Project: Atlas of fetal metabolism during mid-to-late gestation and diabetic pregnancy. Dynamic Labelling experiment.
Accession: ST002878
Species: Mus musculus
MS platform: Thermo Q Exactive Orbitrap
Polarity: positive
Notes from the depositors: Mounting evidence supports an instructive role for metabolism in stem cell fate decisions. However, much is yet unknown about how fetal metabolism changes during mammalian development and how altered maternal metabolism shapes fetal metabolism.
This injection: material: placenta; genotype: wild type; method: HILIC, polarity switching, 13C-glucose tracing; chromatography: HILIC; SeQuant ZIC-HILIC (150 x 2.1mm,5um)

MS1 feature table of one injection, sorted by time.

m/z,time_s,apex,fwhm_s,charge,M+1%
313.284,1424,3.0e3,14,-,-
278.247,1424,2.9e3,35,-,-
165.102,1424,2.2e3,45,-,-
179.143,1424,2.0e3,45,-,-
132.077,1428,3.1e3,89,-,-
413.012,1431,1.1e4,69,1,23
139.086,1431,2.8e3,76,-,-
240.122,1431,2.4e3,31,-,-
452.320,1431,2.3e3,35,-,-
144.065,1431,1.9e3,35,-,-
369.022,1435,5.7e4,62,1,19
182.084,1435,4.1e3,213,-,-
207.017,1435,2.3e3,69,-,-
499.405,1435,2.0e3,14,-,-
95.086,1438,5.2e4,17,-,-
128.958,1438,1.0e4,89,-,-
225.184,1438,3.1e3,62,-,-
319.283,1438,1.9e3,28,-,-
130.122,1442,2.6e4,240,-,-
249.184,1442,2.7e3,48,-,-
91.095,1442,2.4e3,31,-,-
206.024,1445,7.9e3,182,-,-
233.189,1445,2.1e3,34,-,-
200.128,1449,2.2e3,38,-,-
112.108,1452,2.7e4,48,-,-
351.451,1456,2.3e3,55,-,-
434.333,1456,2.0e3,55,-,-
271.226,1456,2.0e3,34,-,-
242.284,1462,2.7e3,27,-,-
95.086,1466,6.3e4,28,-,-
212.105,1469,6.1e3,62,-,-
300.201,1469,2.3e3,45,-,-
548.864,1473,2.5e3,24,-,-
432.279,1473,2.3e3,41,-,-
141.127,1473,2.1e3,48,-,-
191.053,1473,1.9e3,24,-,-
280.161,1476,2.6e3,48,-,-
301.140,1476,2.3e3,79,-,-
112.095,1476,2.0e3,34,-,-
476.305,1476,2.0e3,21,-,-
